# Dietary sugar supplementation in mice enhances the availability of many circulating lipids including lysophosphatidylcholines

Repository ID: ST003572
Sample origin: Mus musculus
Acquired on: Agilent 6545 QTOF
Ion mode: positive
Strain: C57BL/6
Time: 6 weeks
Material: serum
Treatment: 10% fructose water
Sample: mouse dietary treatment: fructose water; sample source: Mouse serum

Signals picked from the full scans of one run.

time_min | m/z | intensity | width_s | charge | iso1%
16.51 | 784.6 | 1.5e5 | 3 | 1 | 62
16.53 | 821.6 | 2.8e3 | 5 | - | -
16.56 | 820.6 | 8.1e3 | 6 | 1 | 48
16.56 | 805.6 | 2.6e3 | 3 | - | -
16.56 | 740.5 | 8.0e3 | 4 | 1 | 38
16.56 | 889.6 | 3.3e3 | 2 | 1 | 37
16.57 | 790.6 | 3.3e3 | 12 | 1 | 50
16.58 | 784.6 | 5.1e5 | 8 | 1 | 50
16.58 | 758.6 | 4.1e5 | 7 | - | -
16.58 | 806.6 | 1.3e5 | 4 | 1 | 39
16.58 | 822.5 | 3.0e3 | 5 | 1 | 42
16.58 | 832.6 | 2.9e3 | 4 | - | -
16.58 | 678.6 | 2.3e3 | 3 | 1 | 33
16.58 | 685.6 | 2.1e3 | 7 | 1 | 29
16.59 | 724.5 | 2.5e3 | 6 | 1 | 41
16.60 | 782.6 | 4.9e4 | 8 | 1 | 36
16.60 | 597.5 | 1.6e4 | 5 | 1 | 38
16.60 | 804.6 | 6.5e3 | 8 | 1 | 48
16.60 | 834.6 | 5.7e3 | 8 | 1 | 53
16.60 | 761.6 | 4.9e3 | 8 | 1 | 19
16.61 | 369.4 | 2.3e4 | 9 | 1 | 26
16.61 | 651.6 | 1.9e4 | 7 | 1 | 36
16.61 | 911.6 | 1.1e4 | 5 | 1 | 51
16.61 | 629.6 | 1.0e4 | 5 | 1 | 39
16.61 | 906.6 | 8.8e3 | 5 | 1 | 49
16.61 | 282.3 | 7.5e3 | 13 | - | -
16.61 | 889.6 | 5.9e3 | 3 | 1 | 45
16.61 | 684.6 | 4.4e3 | 7 | - | -
16.61 | 816.6 | 3.5e3 | 7 | 1 | 50
16.61 | 748.6 | 2.3e3 | 4 | 1 | 44
16.61 | 828.6 | 2.1e3 | 9 | 1 | 57
16.61 | 810.6 | 8.8e3 | 4 | - | -
16.61 | 832.6 | 3.5e3 | 4 | 1 | 42
16.61 | 390.4 | 2.0e3 | 5 | 1 | 35
16.61 | 177.0 | 1.8e3 | 10 | - | -
16.62 | 368.4 | 1.1e4 | 5 | 1 | 28
16.62 | 677.6 | 6.3e3 | 7 | 1 | 45
16.62 | 1480.9 | 2.0e3 | 6 | 1 | 78
16.62 | 409.3 | 1.8e3 | 5 | 1 | 31
16.63 | 1502.9 | 1.8e3 | 5 | 1 | 84
16.64 | 808.6 | 1.3e5 | 7 | 1 | 40
16.65 | 830.6 | 1.7e4 | 7 | 1 | 49
16.65 | 792.6 | 1.8e4 | 6 | 1 | 47
16.65 | 766.5 | 1.2e4 | 5 | 1 | 43
16.65 | 796.6 | 5.9e3 | 7 | 1 | 46
16.66 | 818.6 | 1.8e3 | 6 | 1 | 48
16.67 | 429.4 | 7.7e3 | 6 | 1 | 33
16.67 | 814.6 | 4.2e3 | 5 | 1 | 44
16.68 | 716.5 | 4.4e3 | 5 | 1 | 38
16.71 | 746.6 | 2.6e3 | 6 | - | -
16.75 | 874.6 | 1.8e3 | 7 | 1 | 42
16.80 | 818.6 | 2.7e3 | 8 | - | -
16.81 | 766.6 | 2.8e3 | 4 | 1 | 53
16.84 | 748.5 | 1.0e4 | 5 | 1 | 42
16.84 | 770.5 | 3.8e3 | 6 | 1 | 50
16.84 | 766.6 | 3.4e3 | 4 | 1 | 43
16.85 | 796.6 | 3.5e3 | 4 | 1 | 46
16.97 | 774.5 | 2.8e3 | 8 | 1 | 49
17.00 | 629.6 | 1.8e3 | 6 | 1 | 46
17.02 | 768.6 | 8.1e3 | 2 | - | -
17.03 | 283.3 | 3.8e3 | 2 | - | -
17.05 | 750.5 | 3.1e3 | 6 | 1 | 54
17.06 | 1194.8 | 3.6e3 | 4 | 1 | 88
17.06 | 338.3 | 3.0e3 | 7 | 1 | 26
17.06 | 429.4 | 2.8e3 | 8 | 1 | 34
17.07 | 282.3 | 3.4e4 | 7 | 1 | 17
17.07 | 768.6 | 2.2e4 | 6 | 1 | 41
17.07 | 784.6 | 1.7e4 | 9 | 1 | 40
17.07 | 758.6 | 1.0e4 | 9 | 1 | 41
17.08 | 772.6 | 2.2e4 | 6 | 1 | 40
17.08 | 280.3 | 3.6e3 | 8 | 1 | 22
17.09 | 810.6 | 8.2e3 | 9 | 1 | 42
17.09 | 256.3 | 5.7e3 | 8 | - | -
17.11 | 786.6 | 2.0e3 | 10 | 1 | 30
17.13 | 834.6 | 6.9e5 | 3 | 1 | 48
17.14 | 856.6 | 5.0e4 | 7 | 1 | 44
17.14 | 794.6 | 2.4e4 | 6 | 1 | 43
17.14 | 731.6 | 3.3e3 | 6 | 1 | 48
17.14 | 872.6 | 2.1e3 | 9 | - | -
17.17 | 924.6 | 2.8e3 | 7 | 1 | 51
17.18 | 734.6 | 1.6e4 | 9 | 1 | 39
17.18 | 860.6 | 2.1e3 | 8 | 1 | 53
17.21 | 724.5 | 3.4e3 | 6 | 1 | 46
17.22 | 756.6 | 2.2e3 | 9 | 1 | 43
17.24 | 761.6 | 5.8e3 | 2 | - | -
17.33 | 761.6 | 1.5e5 | 2 | - | -
17.34 | 867.5 | 3.1e3 | 8 | - | -
17.37 | 760.6 | 4.3e5 | 9 | 1 | 47
17.37 | 782.6 | 7.2e4 | 7 | 1 | 38
17.37 | 850.6 | 5.6e3 | 8 | 1 | 53
17.37 | 798.5 | 3.7e3 | 8 | 1 | 52
17.38 | 783.1 | 3.1e3 | 6 | 1 | 21
17.42 | 832.6 | 2.6e4 | 2 | - | -
17.43 | 808.1 | 2.6e3 | 5 | 1 | 23
17.44 | 900.6 | 3.2e3 | 7 | 1 | 52
17.44 | 807.6 | 2.9e3 | 5 | - | -
17.45 | 832.6 | 5.6e4 | 2 | - | -
17.45 | 792.6 | 1.8e3 | 6 | 1 | 51
17.48 | 810.6 | 6.1e5 | 4 | 1 | 52
17.48 | 833.6 | 2.7e4 | 8 | - | -
17.48 | 848.6 | 3.1e3 | 9 | 1 | 48
17.48 | 833.1 | 2.6e3 | 6 | 1 | 26
17.48 | 1620.2 | 2.0e3 | 5 | 1 | 84
17.51 | 810.6 | 5.9e5 | 4 | - | -
17.51 | 788.6 | 3.6e3 | 5 | - | -
17.53 | 1482.9 | 5.7e3 | 6 | 1 | 81
17.53 | 1504.9 | 3.9e3 | 6 | 1 | 80
17.54 | 836.6 | 9.9e3 | 7 | 1 | 52
17.55 | 445.4 | 2.9e3 | 6 | 1 | 32
17.57 | 1456.9 | 2.3e3 | 6 | 1 | 72
17.58 | 788.6 | 6.2e3 | 4 | - | -
17.58 | 1478.9 | 1.8e3 | 7 | 1 | 86
17.64 | 750.6 | 3.4e3 | 6 | - | -
17.64 | 824.6 | 3.3e3 | 10 | 1 | 48
17.64 | 728.6 | 1.9e3 | 5 | 1 | 51
17.66 | 786.6 | 4.4e5 | 9 | 1 | 50
17.66 | 808.6 | 6.6e4 | 10 | 1 | 40
17.66 | 809.1 | 3.4e3 | 8 | 1 | 25
17.72 | 876.6 | 4.8e3 | 12 | 1 | 49
17.76 | 768.6 | 4.5e3 | 6 | - | -
17.76 | 893.6 | 3.2e3 | 14 | - | -
17.77 | 560.5 | 1.8e3 | 6 | 1 | 43
17.78 | 769.6 | 2.0e3 | 6 | 1 | 28
17.79 | 790.5 | 1.7e3 | 6 | - | -
17.86 | 605.3 | 1.3e5 | 5 | 1 | 28
17.95 | 836.6 | 2.0e3 | 12 | 1 | 44
17.97 | 445.4 | 1.8e3 | 9 | - | -
18.01 | 812.6 | 3.0e4 | 9 | 1 | 42
18.01 | 834.6 | 6.7e3 | 9 | 1 | 44
18.01 | 764.6 | 2.4e3 | 10 | - | -
18.06 | 776.6 | 1.1e4 | 4 | 1 | 47
18.06 | 798.5 | 4.8e3 | 5 | 1 | 47
18.08 | 650.6 | 2.0e3 | 6 | 1 | 50
18.24 | 778.6 | 7.4e3 | 6 | 1 | 52
18.24 | 800.6 | 3.3e3 | 7 | 1 | 48
18.32 | 537.5 | 3.6e3 | 3 | - | -
18.35 | 537.5 | 4.3e3 | 5 | 1 | 39
18.35 | 559.5 | 3.0e3 | 9 | 1 | 36
18.35 | 624.6 | 6.3e3 | 9 | 1 | 46
18.37 | 638.7 | 2.9e3 | 9 | 1 | 47
18.40 | 752.6 | 4.3e3 | 6 | 1 | 46
18.40 | 774.5 | 2.3e3 | 6 | 1 | 43
18.52 | 788.6 | 1.7e4 | 2 | - | -
18.53 | 514.4 | 1.8e3 | 5 | 1 | 50
18.56 | 811.6 | 2.4e3 | 9 | 1 | 65
18.57 | 810.6 | 5.5e3 | 9 | 1 | 50
18.58 | 788.6 | 2.5e4 | 7 | 1 | 39
18.58 | 754.6 | 3.2e3 | 6 | 1 | 44
18.60 | 689.5 | 1.8e3 | 6 | 1 | 50
18.78 | 753.5 | 2.0e3 | 2 | 1 | 39
18.81 | 750.6 | 6.1e5 | 2 | - | -
18.81 | 701.4 | 4.6e3 | 10 | 1 | 42
18.81 | 788.6 | 2.3e3 | 2 | - | -
18.84 | 707.5 | 8.6e3 | 7 | 1 | 43
18.84 | 680.5 | 4.3e4 | 5 | 1 | 39
18.84 | 778.6 | 2.8e4 | 6 | 1 | 46
18.85 | 750.6 | 7.0e5 | 4 | 1 | 48
18.85 | 764.6 | 4.1e5 | 7 | 1 | 55
18.85 | 663.5 | 2.0e5 | 5 | 1 | 38
18.85 | 685.4 | 4.7e4 | 7 | 1 | 37
18.85 | 1347.9 | 1.3e4 | 4 | 1 | 89
18.85 | 1342.9 | 7.2e3 | 4 | 1 | 94
18.85 | 736.5 | 6.6e3 | 6 | 1 | 53
18.85 | 721.5 | 2.0e3 | 9 | - | -
18.96 | 830.6 | 2.2e3 | 6 | 1 | 56
19.03 | 615.5 | 2.5e3 | 6 | 1 | 42
19.13 | 804.6 | 2.7e3 | 7 | 1 | 50
19.14 | 513.4 | 2.5e3 | 7 | 1 | 23
19.15 | 641.5 | 4.3e3 | 6 | 1 | 42
19.16 | 636.6 | 1.8e3 | 6 | 1 | 47
19.17 | 512.4 | 7.3e3 | 6 | - | -
19.27 | 714.6 | 1.8e3 | 6 | 1 | 56
19.31 | 806.6 | 2.8e3 | 8 | 1 | 49
19.42 | 813.7 | 7.4e3 | 8 | - | -
19.45 | 814.7 | 3.6e3 | 8 | - | -
19.45 | 835.7 | 3.0e3 | 7 | 1 | 45
19.50 | 565.6 | 4.1e3 | 7 | 1 | 39
19.50 | 666.7 | 2.6e3 | 7 | 1 | 46
19.52 | 652.7 | 5.6e3 | 7 | 1 | 52
19.52 | 587.5 | 3.1e3 | 7 | 1 | 33
19.60 | 782.6 | 3.0e3 | 6 | 1 | 47
19.76 | 832.7 | 2.7e4 | 5 | 1 | 43
19.76 | 810.7 | 8.7e3 | 5 | 1 | 44
19.79 | 784.7 | 3.7e3 | 6 | 1 | 55
19.80 | 806.7 | 1.2e4 | 6 | 1 | 46
19.85 | 617.5 | 2.6e3 | 5 | 1 | 41
19.92 | 643.5 | 3.3e3 | 5 | 1 | 41
19.92 | 638.6 | 1.9e3 | 6 | 1 | 40
20.00 | 548.5 | 4.2e5 | 6 | 1 | 36
20.00 | 475.4 | 6.4e4 | 5 | 1 | 28
20.00 | 419.4 | 2.3e4 | 5 | 1 | 26
20.00 | 553.5 | 1.9e4 | 6 | 1 | 35
20.00 | 569.4 | 1.5e4 | 7 | 1 | 35
20.00 | 163.1 | 6.5e3 | 5 | 1 | 16
20.00 | 531.5 | 5.3e3 | 5 | 1 | 39
20.00 | 219.2 | 3.3e3 | 5 | 1 | 17
20.22 | 798.7 | 2.2e3 | 6 | 1 | 52
20.25 | 820.7 | 6.8e3 | 6 | 1 | 52
20.38 | 529.5 | 7.5e3 | 5 | 1 | 33
20.65 | 834.7 | 1.0e4 | 5 | 1 | 50
20.66 | 812.7 | 3.1e3 | 6 | 1 | 53
20.76 | 760.2 | 2.0e3 | 5 | 1 | 38
20.77 | 758.2 | 2.9e3 | 5 | 1 | 67
20.83 | 670.6 | 1.2e4 | 5 | 1 | 40
20.83 | 648.6 | 6.0e3 | 5 | 1 | 47
20.83 | 735.7 | 3.5e3 | 5 | 1 | 52
20.83 | 630.6 | 2.4e3 | 5 | 1 | 41
20.86 | 644.6 | 2.5e3 | 5 | 1 | 56
20.87 | 727.6 | 1.8e3 | 8 | 1 | 61
20.92 | 703.6 | 1.8e3 | 11 | - | -
21.09 | 806.6 | 3.9e3 | 13 | - | -
21.10 | 792.6 | 7.2e3 | 11 | 1 | 50
21.12 | 807.6 | 2.0e3 | 14 | - | -
21.21 | 727.6 | 3.7e3 | 7 | - | -
21.23 | 728.6 | 1.8e3 | 9 | 1 | 32
21.27 | 658.6 | 2.8e3 | 6 | 1 | 41
21.30 | 766.7 | 3.8e3 | 2 | - | -
21.31 | 701.5 | 2.7e3 | 5 | 1 | 49
21.32 | 768.7 | 2.3e3 | 6 | 1 | 47
21.32 | 780.7 | 2.0e3 | 5 | 1 | 52
21.32 | 767.7 | 2.4e3 | 5 | - | -
21.33 | 369.4 | 2.1e3 | 7 | 1 | 30
21.34 | 703.6 | 3.9e3 | 7 | - | -
21.36 | 647.5 | 3.3e4 | 5 | 1 | 39
21.49 | 832.2 | 7.2e3 | 5 | 1 | 80
21.49 | 859.3 | 2.1e3 | 5 | 1 | 79
21.63 | 672.6 | 5.5e3 | 4 | 1 | 41
21.64 | 650.6 | 3.0e3 | 5 | 1 | 49
21.78 | 766.7 | 2.5e3 | 4 | 1 | 59
21.88 | 735.6 | 3.1e3 | 9 | 1 | 46
22.05 | 906.3 | 3.7e3 | 4 | 1 | 78
22.06 | 711.6 | 8.2e3 | 8 | 1 | 45
22.07 | 369.4 | 2.3e3 | 10 | 1 | 40
22.10 | 940.7 | 2.5e3 | 5 | 1 | 64
22.10 | 945.7 | 2.1e3 | 5 | 1 | 60
22.26 | 687.6 | 3.3e3 | 11 | 1 | 46
22.29 | 966.8 | 5.8e3 | 6 | 1 | 67
22.29 | 971.7 | 4.1e3 | 5 | 1 | 59
22.29 | 735.6 | 3.5e3 | 5 | 1 | 54
22.30 | 679.6 | 2.3e3 | 5 | 1 | 46
22.33 | 812.7 | 4.8e3 | 5 | 1 | 56
22.33 | 817.6 | 4.1e3 | 6 | 1 | 59
22.34 | 774.7 | 6.3e3 | 5 | 1 | 53
22.34 | 788.7 | 3.0e3 | 5 | 1 | 46
22.36 | 709.6 | 1.9e3 | 6 | 1 | 57
22.48 | 992.8 | 5.7e3 | 5 | 1 | 60
22.48 | 997.7 | 3.2e3 | 6 | 1 | 75
22.52 | 750.7 | 1.7e4 | 6 | 1 | 49
22.52 | 947.7 | 6.5e3 | 7 | 1 | 66
22.52 | 774.7 | 2.6e3 | 5 | 1 | 53
22.52 | 685.6 | 2.6e3 | 7 | 1 | 56
22.53 | 942.8 | 1.1e4 | 6 | 1 | 62
22.53 | 764.7 | 6.7e3 | 6 | 1 | 55
22.53 | 1012.8 | 2.6e3 | 6 | 1 | 63
22.53 | 663.6 | 1.9e3 | 3 | 1 | 58
22.53 | 369.4 | 1.8e3 | 7 | 1 | 38
22.69 | 973.7 | 8.2e3 | 7 | 1 | 66
22.70 | 968.8 | 1.6e4 | 7 | 1 | 66
22.72 | 1038.9 | 3.3e3 | 7 | 1 | 70
22.77 | 918.8 | 6.4e3 | 9 | 1 | 64
22.77 | 923.7 | 3.7e3 | 8 | 1 | 56
22.77 | 988.8 | 2.0e3 | 12 | 1 | 65
22.79 | 752.7 | 2.0e3 | 3 | 1 | 53
22.82 | 752.7 | 1.9e3 | 2 | - | -
22.82 | 1015.8 | 2.2e3 | 3 | 1 | 35
22.87 | 999.7 | 3.3e3 | 6 | 1 | 68
22.88 | 994.8 | 9.8e3 | 5 | 1 | 74
22.88 | 1064.9 | 1.7e3 | 5 | 1 | 73
22.90 | 944.8 | 2.9e4 | 7 | 1 | 60
22.91 | 949.7 | 1.0e4 | 8 | 1 | 59
22.91 | 1014.9 | 6.5e3 | 7 | 1 | 67
22.91 | 1028.9 | 2.1e3 | 7 | 1 | 70
22.97 | 868.7 | 1.8e3 | 13 | 1 | 68
22.98 | 991.9 | 1.9e3 | 3 | 1 | 43
23.01 | 899.7 | 5.0e3 | 7 | 1 | 65
23.02 | 894.8 | 1.6e4 | 7 | 1 | 57
23.02 | 964.8 | 4.3e3 | 8 | 1 | 72
23.04 | 844.7 | 2.3e3 | 10 | - | -
23.04 | 776.7 | 2.1e3 | 5 | - | -
23.04 | 997.8 | 1.8e3 | 6 | 1 | 57
23.05 | 1040.9 | 4.1e3 | 5 | 1 | 76
23.06 | 970.8 | 2.6e4 | 5 | 1 | 63
23.06 | 975.7 | 6.3e3 | 5 | 1 | 60
23.10 | 871.8 | 5.5e3 | 12 | - | -
23.11 | 967.8 | 1.8e3 | 2 | - | -
23.11 | 940.8 | 3.6e3 | 13 | - | -
23.11 | 875.7 | 2.7e3 | 14 | 1 | 65
23.15 | 920.8 | 8.7e4 | 5 | 1 | 59
23.15 | 990.9 | 1.6e4 | 5 | 1 | 67
23.15 | 925.7 | 1.5e4 | 5 | 1 | 53
23.16 | 1004.9 | 4.9e3 | 6 | 1 | 70
23.16 | 941.8 | 2.2e3 | 14 | 1 | 43
23.16 | 870.8 | 1.0e4 | 13 | - | -
23.16 | 872.8 | 1.7e3 | 13 | - | -
23.18 | 946.8 | 5.0e4 | 6 | 1 | 62
23.21 | 1016.9 | 8.5e3 | 7 | 1 | 71
23.21 | 1030.9 | 2.7e3 | 7 | 1 | 87
23.21 | 951.7 | 9.5e3 | 7 | 1 | 62
23.23 | 752.7 | 2.5e3 | 5 | 1 | 52
23.28 | 738.6 | 3.1e3 | 7 | 1 | 44
23.31 | 980.9 | 4.0e3 | 3 | 1 | 67
23.32 | 901.7 | 9.3e3 | 6 | 1 | 57
23.34 | 896.8 | 5.7e4 | 5 | 1 | 57
23.34 | 966.9 | 1.3e4 | 6 | 1 | 64
23.34 | 820.7 | 3.1e3 | 3 | 1 | 58
23.35 | 993.9 | 7.9e3 | 6 | - | -
23.35 | 1006.9 | 3.6e3 | 6 | 1 | 72
23.36 | 927.7 | 8.2e3 | 6 | 1 | 65
23.36 | 972.8 | 3.7e3 | 9 | 1 | 69
23.36 | 820.7 | 3.1e3 | 3 | 1 | 58
23.37 | 930.8 | 2.9e3 | 5 | 1 | 69
23.38 | 846.8 | 3.1e4 | 5 | 1 | 53
23.38 | 916.8 | 9.9e3 | 5 | 1 | 61
23.38 | 851.7 | 4.1e3 | 4 | 1 | 53
23.43 | 877.7 | 1.6e4 | 5 | 1 | 58
23.44 | 872.8 | 2.3e5 | 5 | 1 | 56
23.44 | 942.9 | 5.7e4 | 5 | 1 | 60
23.44 | 956.9 | 1.5e4 | 5 | 1 | 60
23.45 | 898.8 | 8.3e4 | 5 | 1 | 59
23.45 | 969.9 | 1.0e4 | 2 | 1 | 27
23.45 | 983.9 | 3.4e3 | 6 | 1 | 39
23.45 | 968.9 | 1.6e4 | 5 | 1 | 55
23.47 | 982.9 | 4.7e3 | 6 | - | -
23.48 | 922.8 | 1.7e5 | 5 | 1 | 60
23.48 | 1006.9 | 8.3e3 | 5 | 1 | 62
23.49 | 992.9 | 2.6e4 | 4 | 1 | 64
23.49 | 927.7 | 1.1e4 | 5 | 1 | 59
23.50 | 948.8 | 7.1e4 | 5 | 1 | 70
23.50 | 1018.9 | 1.1e4 | 5 | 1 | 68
23.50 | 1032.9 | 3.1e3 | 5 | 1 | 87
23.51 | 974.8 | 2.2e3 | 14 | - | -
23.52 | 953.8 | 6.2e3 | 5 | 1 | 66
23.52 | 975.8 | 2.7e3 | 7 | 1 | 57
23.56 | 860.8 | 2.6e3 | 5 | 1 | 64
23.63 | 968.9 | 1.5e4 | 4 | 1 | 62
23.63 | 903.7 | 8.5e3 | 5 | 1 | 61
23.64 | 898.8 | 7.2e4 | 4 | 1 | 57
23.64 | 994.9 | 1.4e4 | 5 | 1 | 71
23.64 | 929.8 | 8.5e3 | 5 | 1 | 60
23.64 | 982.9 | 4.6e3 | 5 | 1 | 67
23.64 | 849.8 | 3.6e3 | 1 | - | -
23.65 | 924.8 | 8.0e4 | 6 | 1 | 62
23.65 | 1008.9 | 4.2e3 | 6 | 1 | 69
23.67 | 951.8 | 5.2e3 | 9 | 1 | 41
23.68 | 822.8 | 7.0e3 | 4 | 1 | 51
23.68 | 853.7 | 5.8e3 | 4 | 1 | 59
23.68 | 892.8 | 2.9e3 | 4 | 1 | 46
23.68 | 1143.0 | 1.9e3 | 4 | 1 | 90
23.70 | 918.9 | 3.1e4 | 5 | 1 | 54
23.70 | 932.9 | 8.2e3 | 5 | 1 | 59
23.70 | 848.8 | 1.3e5 | 5 | 1 | 51
23.73 | 874.8 | 8.2e5 | 5 | 1 | 58
23.73 | 944.9 | 2.1e5 | 5 | 1 | 64
23.73 | 958.9 | 5.2e4 | 4 | 1 | 59
23.73 | 879.7 | 2.1e4 | 7 | 1 | 54
23.73 | 930.8 | 3.3e3 | 5 | 1 | 50
23.73 | 575.5 | 1.9e3 | 5 | 1 | 48
23.73 | 601.5 | 1.8e3 | 5 | 1 | 45
23.75 | 900.8 | 2.4e5 | 5 | 1 | 64
23.75 | 970.9 | 4.1e4 | 6 | 1 | 59
23.76 | 984.9 | 1.0e4 | 6 | 1 | 70
23.79 | 712.6 | 2.8e3 | 6 | 1 | 62
23.79 | 905.8 | 8.6e3 | 6 | 1 | 55
23.85 | 862.8 | 4.1e3 | 6 | 1 | 56
23.85 | 952.8 | 2.0e3 | 3 | - | -
23.85 | 933.9 | 1.8e3 | 6 | - | -
23.88 | 996.9 | 4.7e3 | 5 | - | -
23.88 | 932.9 | 2.6e3 | 7 | - | -
23.89 | 888.8 | 5.3e3 | 5 | 1 | 61
23.89 | 726.6 | 2.8e3 | 7 | 1 | 53
23.90 | 958.9 | 4.2e3 | 6 | - | -
23.91 | 952.8 | 3.0e3 | 3 | 1 | 71
23.91 | 367.3 | 2.0e3 | 5 | 1 | 34
23.92 | 996.9 | 8.8e3 | 2 | 1 | 70
23.93 | 931.8 | 2.8e3 | 10 | 1 | 60
23.94 | 693.6 | 2.8e4 | 4 | 1 | 47
23.94 | 1010.9 | 3.1e3 | 6 | 1 | 71
23.94 | 688.6 | 6.1e5 | 4 | 1 | 51
23.94 | 926.8 | 2.7e4 | 6 | 1 | 57
23.94 | 947.9 | 1.7e4 | 1 | - | -
23.94 | 996.9 | 9.0e3 | 2 | 1 | 68
23.94 | 671.6 | 4.8e3 | 4 | 1 | 57
23.96 | 876.8 | 2.7e5 | 1 | - | -
23.97 | 855.7 | 2.3e3 | 4 | 1 | 55
23.99 | 881.8 | 2.0e4 | 4 | 1 | 56
23.99 | 824.8 | 5.2e3 | 4 | 1 | 54
23.99 | 894.8 | 2.2e3 | 6 | 1 | 67
23.99 | 876.8 | 7.8e5 | 3 | 1 | 58
23.99 | 850.8 | 9.0e4 | 4 | 1 | 54
23.99 | 920.9 | 3.2e4 | 5 | 1 | 54
23.99 | 934.9 | 8.1e3 | 4 | 1 | 56
23.99 | 907.8 | 4.7e3 | 6 | 1 | 55
23.99 | 577.5 | 3.2e3 | 5 | 1 | 41
24.00 | 960.9 | 7.9e4 | 5 | 1 | 59
24.00 | 932.9 | 3.9e3 | 5 | 1 | 65
24.01 | 946.9 | 3.2e5 | 5 | 1 | 64
24.01 | 603.5 | 2.3e3 | 5 | 1 | 42
24.02 | 902.8 | 2.2e5 | 5 | 1 | 63
24.02 | 986.9 | 1.8e4 | 6 | 1 | 63
24.03 | 714.6 | 1.6e6 | 2 | - | -
